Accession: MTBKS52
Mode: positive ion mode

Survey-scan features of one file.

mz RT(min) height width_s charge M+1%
300.905 0.70 3.9e1 4 - -
123.046 0.70 3.5e1 3 - -
301.902 0.70 3.3e1 5 - -
152.041 0.70 3.1e1 3 - -
446.834 0.70 3.0e1 3 - -
232.928 0.70 2.8e1 3 - -
129.027 0.70 2.6e1 5 - -
497.919 0.70 2.4e1 3 - -
472.833 0.70 2.3e1 3 - -
242.006 0.70 1.9e1 4 - -
367.882 0.70 1.8e1 4 - -
269.953 0.71 5.2e1 3 - -
105.005 0.71 3.7e1 4 - -
702.791 0.71 3.6e1 3 - -
327.898 0.71 2.8e1 3 - -
613.880 0.71 2.7e1 3 - -
116.987 0.71 2.6e1 4 - -
483.857 0.71 2.6e1 3 - -
285.901 0.71 2.4e1 4 - -
153.037 0.71 2.2e1 3 - -
614.882 0.71 2.0e1 3 - -
756.859 0.71 2.0e1 3 - -
245.873 0.71 1.2e1 4 - -
369.880 0.71 1.1e1 3 - -
330.856 0.72 3.6e1 2 - -
117.948 0.72 3.5e1 3 - -
226.992 0.72 2.8e1 4 - -
481.857 0.72 2.2e1 3 - -
105.968 0.72 1.7e1 4 - -
513.817 0.72 1.3e1 3 - -
133.002 0.73 2.5e1 4 - -
226.913 0.73 1.3e1 5 - -
1250.429 0.77 4.6e1 3 - -
866.604 0.77 4.3e1 3 - -
1291.405 0.78 4.7e1 2 - -
1242.434 0.78 3.6e1 3 - -
1043.495 0.79 4.8e1 3 - -
1215.422 0.79 4.6e1 3 - -
1419.338 0.79 3.4e1 3 - -
1426.306 0.79 3.3e1 3 - -
1261.386 0.79 3.9e1 2 - -
1335.368 0.79 3.4e1 3 - -
116.038 0.83 3.3e1 2 - -
176.898 0.83 3.3e1 4 - -
133.063 0.83 2.9e1 3 - -
291.133 0.85 2.7e1 3 - -
118.089 0.87 4.7e1 3 - -
285.017 0.87 2.1e1 3 - -
249.039 0.88 3.5e1 4 - -
203.057 0.88 3.0e1 3 - -
564.224 0.89 3.6e1 3 - -
161.097 0.92 3.5e1 4 - -
1751.559 0.93 3.0e1 3 - -
1228.368 0.93 2.2e1 4 - -
336.071 0.94 5.1e1 2 - -
115.043 0.94 3.9e1 5 - -
1189.432 0.94 3.8e1 3 - -
503.214 0.94 3.5e1 6 - -
189.046 0.94 2.7e1 3 - -
1740.058 0.94 2.0e1 3 2 110
638.227 0.94 1.8e1 3 - -
1407.944 0.94 1.8e1 3 - -
134.047 0.95 4.5e1 6 - -
1080.284 0.95 3.9e1 4 - -
350.079 0.95 3.2e1 3 - -
157.016 0.95 2.2e1 8 - -
1038.347 0.95 2.2e1 3 - -
101.025 0.95 2.0e1 4 - -
106.055 0.95 1.7e1 4 - -
1749.556 0.96 5.1e1 3 1 96
1750.043 0.96 4.3e1 4 2 114
514.133 0.96 3.7e1 2 - -
696.220 0.96 3.4e1 5 - -
204.088 0.96 3.0e1 3 - -
385.083 0.96 2.9e1 5 - -
525.674 0.96 2.5e1 4 - -
867.784 0.96 2.1e1 4 - -
441.110 0.96 4.7e1 5 - -
448.171 0.96 4.5e1 5 - -
577.115 0.96 3.7e1 5 - -
462.188 0.96 3.0e1 4 - -
714.197 0.96 2.5e1 3 - -
133.063 0.96 2.0e1 3 - -
740.178 0.97 3.3e1 3 - -
1178.259 0.97 2.4e1 4 - -
294.010 0.97 1.8e1 5 - -
797.149 0.98 4.6e1 4 - -
553.076 0.98 1.7e1 4 - -
149.070 0.98 1.4e1 6 - -
233.982 0.98 1.0e1 3 - -
776.119 0.99 4.4e1 4 - -
264.029 0.99 2.8e1 5 - -
1201.251 0.99 2.7e1 4 1 59
838.157 0.99 2.5e1 4 - -
354.105 0.99 2.0e1 5 - -
363.003 0.99 1.8e1 5 - -
1239.212 0.99 9.5e0 4 - -
530.060 1.00 1.7e1 5 - -
175.122 1.00 1.5e1 7 - -
247.050 1.01 3.7e1 6 - -
397.047 1.01 3.6e1 7 - -
1203.265 1.01 1.1e1 5 - -
369.018 1.01 1.1e1 5 - -
486.044 1.01 2.7e1 4 - -
533.071 1.01 2.1e1 5 - -
106.048 1.01 9.6e0 3 - -
433.028 1.02 2.3e1 6 - -
102.060 1.02 1.6e1 3 - -
305.142 1.02 1.0e1 8 - -
876.085 1.02 9.1e0 4 - -
230.995 1.04 1.8e1 6 - -
496.025 1.04 1.1e1 4 - -
189.044 1.05 2.0e1 14 - -
603.095 1.05 1.0e1 4 - -
141.960 1.06 1.6e1 5 - -
126.974 1.07 9.1e0 4 - -
115.041 1.07 2.5e1 5 - -
111.043 1.07 1.1e1 7 - -
394.990 1.08 9.1e0 5 - -
157.020 1.09 2.8e1 6 - -
229.976 1.09 1.3e1 7 - -
131.045 1.09 9.1e0 2 - -
265.023 1.10 1.7e1 5 - -
369.014 1.10 1.0e1 6 - -
322.974 1.11 3.6e1 8 - -
531.066 1.11 2.2e1 3 - -
293.016 1.12 2.3e1 3 - -
393.983 1.12 2.2e1 9 - -
517.004 1.12 1.7e1 3 - -
143.034 1.12 1.1e1 3 - -
334.976 1.12 1.6e1 4 - -
128.956 1.12 1.3e1 6 - -
396.043 1.13 2.8e1 4 - -
113.968 1.13 2.7e1 3 - -
205.955 1.13 2.6e1 5 - -
139.040 1.13 2.5e1 5 - -
486.050 1.13 1.2e1 4 - -
363.004 1.15 3.4e1 7 - -
189.040 1.15 2.2e1 5 - -
115.041 1.15 2.0e1 4 - -
325.047 1.16 4.4e1 6 - -
277.033 1.18 3.7e1 5 - -
127.041 1.18 2.5e1 4 - -
138.058 1.18 1.2e1 9 - -
114.977 1.21 1.1e1 10 - -
264.020 1.22 9.1e0 3 - -
247.046 1.23 1.7e1 6 - -
338.104 1.23 9.1e0 4 - -
277.106 1.23 3.3e1 4 - -
174.084 1.24 2.0e1 3 - -
275.996 1.25 3.0e1 9 - -
143.962 1.25 1.5e1 7 - -
152.062 1.26 3.5e1 3 - -
127.040 1.26 1.9e1 9 - -
129.025 1.26 1.2e1 5 - -
460.204 1.27 2.1e1 6 - -
145.054 1.27 1.1e1 3 - -
130.973 1.28 1.7e1 10 - -
217.956 1.28 1.1e1 4 - -
365.110 1.29 1.5e1 5 - -
219.100 1.29 5.2e1 2 - -
136.063 1.29 3.5e1 6 - -
145.968 1.29 1.6e1 7 - -
405.998 1.29 1.1e1 4 - -
189.045 1.30 2.0e1 3 - -
242.560 1.30 1.9e1 3 - -
112.053 1.30 1.9e1 3 - -
129.020 1.30 1.2e1 4 - -
279.033 1.30 1.1e1 4 - -
136.068 1.31 3.0e1 4 - -
382.084 1.31 1.8e1 3 - -
148.063 1.33 2.2e1 6 - -
114.973 1.33 1.4e1 6 - -
124.042 1.34 2.0e1 3 - -
130.054 1.34 1.9e1 6 - -
322.090 1.35 2.0e1 3 - -
115.041 1.35 1.9e1 12 - -
143.036 1.36 2.6e1 4 - -
141.963 1.37 4.7e1 12 - -
242.995 1.37 4.3e1 5 - -
128.956 1.37 3.3e1 11 - -
381.087 1.39 4.2e1 4 - -
113.028 1.40 1.2e1 4 - -
114.969 1.40 9.1e0 3 - -
104.056 1.41 3.8e1 4 - -
269.977 1.42 1.3e1 4 - -
117.936 1.42 1.1e1 4 - -
123.058 1.43 1.3e1 4 - -
259.965 1.43 1.1e1 4 - -
212.946 1.44 9.1e0 4 - -
189.040 1.45 1.4e1 7 - -
260.973 1.45 1.2e1 3 - -
158.006 1.45 1.0e1 3 - -
113.026 1.47 5.1e1 4 - -
222.063 1.47 4.8e1 4 - -
141.023 1.47 4.3e1 3 - -
137.052 1.47 1.3e1 3 - -
213.964 1.47 1.2e1 3 - -
143.038 1.48 5.1e1 4 - -
227.023 1.48 4.3e1 3 - -
405.986 1.48 3.6e1 4 - -
115.040 1.48 1.3e1 6 - -
329.943 1.48 1.2e1 5 - -
157.018 1.49 4.5e1 5 - -
338.091 1.49 3.1e1 2 - -
247.134 1.49 3.0e1 3 - -
643.178 1.49 2.8e1 4 - -
451.989 1.49 1.9e1 5 - -
134.049 1.49 1.1e1 5 - -
392.982 1.49 1.0e1 3 - -
111.011 1.50 5.2e1 5 - -
440.984 1.50 4.7e1 3 - -
147.034 1.50 3.8e1 4 - -
201.962 1.50 3.0e1 4 - -
175.028 1.50 2.9e1 5 - -
187.111 1.50 2.2e1 4 - -
323.085 1.50 1.7e1 5 - -
112.012 1.50 1.2e1 3 - -
229.159 1.51 4.3e1 5 - -
130.049 1.51 2.6e1 5 - -
381.082 1.51 2.2e1 5 - -
589.078 1.51 1.2e1 4 - -
127.042 1.51 1.0e1 7 - -
263.960 1.51 3.0e1 6 - -
230.993 1.51 2.7e1 3 - -
335.949 1.52 2.1e1 4 - -
261.060 1.52 1.1e1 4 - -
346.126 1.53 2.8e1 3 - -
104.111 1.56 1.0e1 6 - -
130.053 1.57 5.2e1 6 - -
158.965 1.58 5.1e1 18 - -
256.136 1.58 3.2e1 5 - -
275.995 1.58 1.0e1 5 - -
128.956 1.59 2.9e1 7 - -
228.971 1.62 5.1e1 4 - -
152.064 1.62 9.1e0 7 - -
211.966 1.63 1.4e1 4 - -
121.067 1.66 1.7e1 9 - -
182.083 1.67 1.7e1 4 - -
114.972 1.67 1.3e1 4 - -
143.967 1.68 1.3e1 3 - -
124.054 1.69 2.4e1 6 - -
147.047 1.70 1.1e1 8 - -
159.972 1.72 1.0e1 4 - -
117.937 1.73 1.7e1 6 - -
182.089 1.74 1.6e1 2 - -
645.185 1.74 1.3e1 5 - -
385.089 1.75 1.7e1 8 - -
143.963 1.76 1.9e1 6 - -
186.965 1.77 2.5e1 8 - -
330.069 1.77 2.2e1 2 - -
148.064 1.77 1.1e1 8 - -
143.968 1.78 1.3e1 6 - -
145.938 1.78 1.8e1 10 - -
135.946 1.79 1.1e1 4 - -
514.135 1.80 2.6e1 7 - -
330.065 1.82 5.1e1 4 - -
643.175 1.82 4.5e1 4 - -
323.086 1.82 2.4e1 12 - -
158.007 1.83 1.5e1 6 - -
159.966 1.84 1.1e1 3 - -
130.971 1.85 4.2e1 10 - -
229.161 1.85 4.1e1 10 - -
275.569 1.88 4.5e1 4 - -
217.956 1.88 3.7e1 4 - -
269.168 1.88 3.5e1 3 - -
243.048 1.88 2.1e1 4 - -
334.037 1.88 1.7e1 3 - -
289.978 1.89 5.0e1 4 - -
213.983 1.89 3.2e1 3 - -
152.062 1.89 2.8e1 3 - -
381.089 1.89 2.4e1 5 - -
539.130 1.89 1.4e1 4 - -
538.136 1.89 4.2e1 5 - -
241.161 1.89 3.5e1 6 - -
189.959 1.89 3.0e1 4 - -
269.569 1.89 2.0e1 4 - -
189.002 1.89 1.5e1 3 - -
159.038 1.89 1.3e1 2 - -
113.968 1.90 4.0e1 15 - -
322.585 1.90 1.0e1 5 - -
115.967 1.91 1.0e1 4 - -
102.022 1.92 1.1e1 3 - -
112.959 1.92 9.1e0 6 - -
142.053 1.93 2.9e1 3 - -
159.029 1.93 1.3e1 3 - -
169.017 1.94 2.3e1 4 - -
349.080 1.95 3.1e1 3 - -
121.067 1.99 1.7e1 3 - -
219.132 2.00 2.1e1 2 - -
484.112 2.00 1.2e1 5 - -
114.977 2.01 1.2e1 4 - -
241.154 2.02 2.9e1 4 - -
143.963 2.02 9.1e0 4 - -
130.968 2.04 3.7e1 4 - -
116.074 2.04 2.1e1 4 - -
284.104 2.05 5.1e1 4 - -
288.207 2.05 1.6e1 4 - -
158.008 2.10 2.4e1 10 - -
130.011 2.13 1.1e1 3 - -
241.160 2.15 1.3e1 5 - -
145.929 2.15 1.3e1 5 - -
260.166 2.16 9.1e0 3 - -
230.169 2.17 1.0e1 3 - -
261.153 2.18 2.8e1 5 - -
132.103 2.18 9.1e0 2 - -
481.107 2.19 1.8e1 3 - -
145.935 2.20 1.6e1 4 - -
568.140 2.21 2.3e1 3 - -
130.018 2.21 9.1e0 5 - -
111.023 2.22 1.6e1 8 - -
102.016 2.22 1.0e1 7 - -
128.955 2.22 4.4e1 34 - -
115.972 2.24 9.1e0 5 - -
307.080 2.27 1.4e1 4 - -
114.973 2.29 1.6e1 6 - -
538.135 2.30 3.0e1 4 - -
539.126 2.30 1.0e1 2 - -
140.051 2.31 1.2e1 5 - -
102.014 2.32 1.1e1 7 - -
100.508 2.36 1.0e1 5 - -
130.971 2.38 4.6e1 19 - -
117.936 2.38 9.1e0 4 - -
115.968 2.40 1.0e1 5 - -
186.963 2.42 2.9e1 14 - -
102.017 2.42 1.3e1 4 - -
121.087 2.42 1.1e1 3 - -
328.206 2.43 1.7e1 2 - -
158.007 2.44 2.6e1 17 - -
169.055 2.44 2.4e1 3 - -
130.969 2.45 4.2e1 4 - -
111.025 2.49 2.1e1 7 - -
116.073 2.50 1.0e1 5 - -
130.013 2.53 1.3e1 3 - -
141.961 2.54 3.6e1 6 1 14
143.966 2.54 1.3e1 4 - -
103.057 2.55 1.6e1 4 - -
111.987 2.56 1.5e1 5 - -
452.172 2.56 1.3e1 3 - -
434.162 2.57 2.4e1 4 - -
141.966 2.59 3.6e1 8 - -
137.062 2.59 1.3e1 3 - -
182.979 2.59 1.1e1 5 - -
114.971 2.60 1.0e1 8 - -
434.169 2.60 2.9e1 6 1 28
338.111 2.60 2.4e1 4 - -
130.017 2.60 1.1e1 4 - -
128.955 2.61 4.7e1 25 - -
111.023 2.62 2.4e1 6 - -
145.936 2.62 1.4e1 20 - -
371.015 2.65 1.3e1 4 - -
102.015 2.65 1.0e1 6 - -
130.010 2.65 9.1e0 6 - -
203.148 2.66 2.3e1 3 - -
186.960 2.71 2.8e1 19 - -
111.988 2.71 1.1e1 5 - -
112.966 2.72 1.2e1 5 - -
169.984 2.72 1.1e1 7 - -
130.014 2.77 1.1e1 12 - -
115.966 2.78 1.1e1 6 - -
159.029 2.79 1.9e1 4 - -
110.019 2.79 1.2e1 5 - -
158.008 2.82 2.4e1 5 - -
132.108 2.84 1.2e1 3 - -
259.052 2.85 2.6e1 5 - -
259.047 2.86 2.4e1 4 - -
254.092 2.86 1.3e1 6 - -
182.965 2.87 1.0e1 3 - -
111.025 2.90 1.9e1 12 - -
115.971 2.90 1.3e1 5 - -
141.961 2.93 3.4e1 10 - -
112.965 2.96 1.2e1 10 - -
112.017 2.98 1.2e1 14 - -
115.970 3.00 1.1e1 5 - -
145.930 3.01 2.0e1 3 - -
114.973 3.04 1.5e1 4 - -
159.968 3.04 1.3e1 3 - -
502.133 3.07 1.2e1 4 - -
186.960 3.08 3.1e1 12 - -
253.122 3.09 3.2e1 2 - -
231.173 3.09 2.7e1 3 - -
235.150 3.10 5.3e1 3 - -
186.964 3.11 2.8e1 3 - -
114.977 3.11 9.1e0 7 - -
229.160 3.13 2.8e1 5 - -
450.202 3.14 1.8e1 3 - -
130.008 3.14 1.1e1 4 - -
111.022 3.17 2.9e1 22 - -
229.157 3.17 2.1e1 4 - -
141.964 3.20 3.4e1 27 - -
169.982 3.20 1.0e1 5 - -
117.939 3.20 9.1e0 8 - -
115.968 3.21 1.2e1 4 - -
112.955 3.21 1.0e1 5 - -
483.056 3.22 3.2e1 3 - -
113.063 3.22 1.4e1 3 - -
102.014 3.22 1.2e1 9 - -
139.031 3.22 1.0e1 5 - -
267.139 3.23 1.8e1 3 - -
140.054 3.23 1.0e1 5 - -
